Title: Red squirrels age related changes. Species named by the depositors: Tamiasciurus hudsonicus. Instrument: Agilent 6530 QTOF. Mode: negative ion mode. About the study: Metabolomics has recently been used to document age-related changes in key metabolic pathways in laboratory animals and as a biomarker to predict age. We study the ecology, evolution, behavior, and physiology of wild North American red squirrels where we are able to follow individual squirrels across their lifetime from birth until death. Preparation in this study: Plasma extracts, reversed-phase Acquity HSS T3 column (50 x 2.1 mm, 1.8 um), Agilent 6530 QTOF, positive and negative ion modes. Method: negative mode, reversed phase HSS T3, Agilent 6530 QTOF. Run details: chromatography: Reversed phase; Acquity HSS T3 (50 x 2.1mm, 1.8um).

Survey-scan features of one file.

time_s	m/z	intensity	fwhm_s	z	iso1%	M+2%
518	819.141	3.5e3	7	1	65	-
518	191.019	2.0e3	104	-	-	-
518	779.247	1.7e3	8	-	-	-
519	143.086	4.1e3	6	1	14	-
519	221.134	2.5e3	6	-	-	-
519	391.140	4.4e3	6	1	28	-
519	693.624	4.3e3	4	-	-	-
519	443.109	2.9e3	6	-	-	-
519	729.233	1.6e3	6	1	51	-
520	239.144	8.3e3	6	1	19	-
520	283.134	2.6e3	6	1	23	-
520	755.247	1.4e3	6	1	44	-
520	818.139	7.9e3	7	-	-	-
520	408.130	2.5e3	7	-	-	-
520	783.178	1.5e3	9	-	-	-
521	981.537	3.4e3	4	1	67	23
521	415.128	2.0e3	9	-	-	-
522	479.112	1.6e3	10	-	-	-
522	781.218	4.5e3	8	1	47	-
522	405.091	4.0e3	11	1	17	-
522	771.216	2.5e3	4	1	37	41
523	481.108	4.2e3	6	1	29	-
523	473.004	2.8e3	12	1	19	20
524	640.197	4.5e3	5	1	30	15
524	471.008	3.9e3	11	-	-	-
524	471.075	2.7e3	5	-	-	-
524	640.322	1.6e3	5	-	-	-
524	362.042	1.4e3	5	-	-	-
525	330.031	3.5e3	4	1	21	44
526	204.066	2.1e3	5	-	-	-
533	411.261	2.9e3	5	1	25	-
533	217.108	1.9e3	10	1	27	-
534	244.907	1.6e3	8	-	-	-
534	255.822	2.7e3	18	-	-	-
534	236.093	2.4e3	5	-	-	-
536	242.913	7.6e3	6	1	10	-
538	690.796	2.0e3	5	2	91	-
538	313.034	2.2e3	7	-	-	-
539	313.038	2.0e3	7	-	-	-
540	223.007	3.2e3	7	-	-	-
544	473.023	2.5e3	5	1	30	92
544	473.093	2.2e3	5	1	31	48
544	717.289	8.5e3	4	1	40	14
544	405.108	6.9e3	5	1	23	41
544	483.125	3.2e3	5	1	31	-
544	477.107	2.6e3	5	1	39	-
544	507.991	1.8e3	5	1	28	91
544	785.234	1.6e3	3	-	-	-
544	348.317	1.4e3	5	-	-	-
547	617.314	1.5e3	5	1	31	-
548	119.134	2.2e3	5	-	-	-
549	242.916	2.7e3	5	-	-	-
550	930.989	2.4e3	5	2	105	-
550	630.286	2.2e3	5	2	71	-
550	948.982	1.5e3	4	2	76	-
551	240.977	2.7e3	7	-	-	-
552	805.984	4.1e3	5	1	18	-
553	149.994	1.9e3	9	-	-	-
553	982.989	8.3e3	9	1	24	5
554	820.414	1.4e3	6	1	47	-
554	673.803	4.7e3	5	2	65	-
554	68.997	1.7e3	27	-	-	-
555	439.162	2.0e3	6	-	-	-
555	155.011	1.5e3	8	-	-	-
557	363.180	1.5e3	5	-	-	-
558	448.268	1.9e3	4	1	23	-
559	162.839	5.5e3	7	-	-	-
559	785.809	2.9e3	5	2	74	-
559	763.360	2.4e3	5	1	40	-
559	817.794	1.9e3	4	2	49	-
559	164.836	1.8e3	8	-	-	-
560	160.842	6.7e3	7	-	-	-
560	788.817	5.7e3	5	2	74	-
563	213.022	6.2e3	16	1	13	-
563	687.321	4.8e3	5	1	39	-
565	728.379	3.1e3	5	2	83	-
565	520.910	2.0e3	10	-	-	-
565	721.382	1.6e3	4	2	57	-
565	710.390	8.8e3	5	2	88	-
565	248.961	2.0e3	25	-	-	-
566	242.941	1.7e3	6	-	-	-
568	233.030	1.5e3	10	-	-	-
570	197.082	7.4e3	5	-	-	-
570	959.496	2.2e3	4	1	55	21
572	295.028	5.7e3	7	1	17	12
574	345.134	2.5e3	6	-	-	-
574	265.085	1.6e3	9	-	-	-
576	747.370	1.8e3	5	1	51	-
578	742.309	7.0e3	4	2	66	-
578	932.421	2.8e3	5	1	49	-
578	753.299	1.9e3	4	2	84	-
578	465.707	1.6e3	5	-	-	-
579	130.066	1.7e3	4	-	-	-
579	242.944	1.5e3	20	-	-	-
579	347.151	1.4e3	4	-	-	-
580	901.358	3.2e3	5	1	49	14
580	207.931	1.4e3	40	-	-	-
581	243.033	2.4e3	15	-	-	-
583	442.267	2.2e3	5	-	-	-
584	207.837	2.6e3	46	-	-	-
